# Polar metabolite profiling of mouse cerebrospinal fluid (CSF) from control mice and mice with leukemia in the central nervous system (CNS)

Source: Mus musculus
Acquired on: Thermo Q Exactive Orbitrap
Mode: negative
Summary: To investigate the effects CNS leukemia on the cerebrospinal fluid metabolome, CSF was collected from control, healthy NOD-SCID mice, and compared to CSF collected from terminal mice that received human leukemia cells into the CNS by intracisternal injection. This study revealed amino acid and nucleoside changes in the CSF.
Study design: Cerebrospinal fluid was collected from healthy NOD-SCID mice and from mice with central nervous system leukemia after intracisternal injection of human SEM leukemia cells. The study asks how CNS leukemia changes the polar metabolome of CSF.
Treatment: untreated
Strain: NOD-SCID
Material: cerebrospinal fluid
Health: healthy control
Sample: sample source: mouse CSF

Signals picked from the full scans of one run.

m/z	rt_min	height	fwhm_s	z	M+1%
105.019	0.13	1.2e7	24	-	-
135.030	0.23	1.1e7	7	-	-
135.030	0.38	1.0e7	15	-	-
105.019	0.45	1.1e7	7	-	-
105.019	0.63	1.1e7	9	-	-
94.981	0.85	6.3e6	51	-	-
135.030	0.88	9.5e6	30	-	-
105.019	0.90	1.0e7	6	-	-
105.019	1.08	1.0e7	5	-	-
94.981	1.16	6.4e6	49	-	-
135.030	1.33	8.6e6	11	-	-
105.019	1.49	9.9e6	34	-	-
298.943	1.76	1.3e8	7	1	4
311.169	1.76	2.1e7	12	1	20
265.148	1.76	1.7e7	11	1	13
374.246	1.76	8.2e6	16	-	-
297.153	1.78	2.8e7	13	1	18
689.156	1.78	8.3e6	11	1	37
155.000	1.81	1.2e7	16	-	-
381.012	1.81	1.2e7	13	-	-
364.986	1.81	1.0e7	13	-	-
422.997	1.83	1.2e9	13	1	18
306.986	1.83	4.8e7	13	1	11
265.029	1.83	1.0e7	12	1	12
379.007	1.84	8.4e8	13	1	16
226.018	1.84	3.4e8	13	1	9
153.997	1.84	2.1e8	14	-	-
847.006	1.84	1.8e8	13	1	39
333.014	1.84	8.1e7	13	1	16
350.976	1.84	5.8e7	13	1	15
242.013	1.84	5.7e7	14	1	11
454.969	1.84	1.4e7	13	1	21
332.006	1.84	1.3e7	12	-	-
721.160	1.84	1.1e7	11	1	42
349.009	1.84	1.0e7	12	1	25
347.035	1.84	8.7e6	12	-	-
155.993	1.84	8.6e6	13	1	6
135.030	1.84	7.3e6	8	-	-
94.114	1.84	7.0e6	11	-	-
735.176	1.84	6.6e6	13	1	44
420.034	1.84	6.3e6	12	1	15
152.989	1.87	8.8e6	16	-	-
274.003	1.88	6.2e6	8	-	-
293.176	1.89	9.9e6	11	-	-
408.981	1.89	6.2e6	12	-	-
547.963	1.94	5.3e7	13	1	25
157.123	2.00	1.2e7	8	1	9
346.051	2.00	6.8e6	12	-	-
171.139	2.02	6.7e6	13	-	-
143.108	2.08	8.9e6	11	1	8
161.036	2.10	2.1e7	8	-	-
214.018	2.10	1.6e7	8	1	10
258.008	2.10	1.0e7	6	1	8
184.020	2.10	7.3e6	8	1	11
168.984	2.10	6.6e6	8	1	6
138.020	2.13	6.2e6	14	-	-
348.103	2.16	1.3e7	5	1	16
207.060	2.16	1.2e7	10	1	10
129.092	2.16	1.0e7	6	1	7
94.981	2.18	6.5e6	21	-	-
153.023	2.26	1.4e7	13	-	-
475.111	2.26	1.1e7	24	1	21
237.052	2.32	2.5e7	30	-	-
94.981	2.37	6.9e6	13	-	-
165.067	2.42	2.4e7	30	-	-
105.019	2.42	9.5e6	43	-	-
147.056	2.48	9.6e6	14	-	-
135.056	2.53	2.3e8	32	1	8
461.042	2.53	1.5e7	28	1	20
149.036	2.53	1.3e7	29	-	-
172.991	2.53	8.6e6	10	-	-
107.061	2.53	6.1e6	24	-	-
121.041	2.56	1.9e7	27	-	-
113.024	2.58	5.9e6	13	-	-
94.981	2.66	6.9e6	22	-	-
83.014	2.72	1.1e7	11	1	4
121.041	2.77	6.5e6	11	-	-
122.007	2.82	1.5e7	80	1	7
150.002	2.85	2.1e7	81	-	-
105.019	2.85	1.0e7	18	-	-
446.972	2.96	8.2e7	54	1	19
222.982	2.96	8.2e7	59	1	8
193.008	2.96	6.9e7	86	1	8
179.995	2.96	1.6e7	80	-	-
100.040	2.96	9.0e6	10	1	6
178.992	2.98	2.0e8	81	-	-
148.994	2.98	1.2e8	81	1	8
120.999	2.98	3.5e7	75	1	7
180.988	2.98	8.6e6	83	-	-
147.020	2.98	7.1e6	81	-	-
164.989	3.01	8.9e6	83	-	-
121.041	3.06	1.0e7	18	-	-
227.020	3.06	9.4e6	14	-	-
105.019	3.09	9.2e6	14	-	-
94.981	3.09	6.5e6	19	-	-
121.030	3.14	1.1e7	18	-	-
197.987	3.22	3.8e7	29	1	7
117.056	3.30	7.8e6	13	-	-
94.981	3.35	6.6e6	11	-	-
135.030	3.38	1.7e7	8	-	-
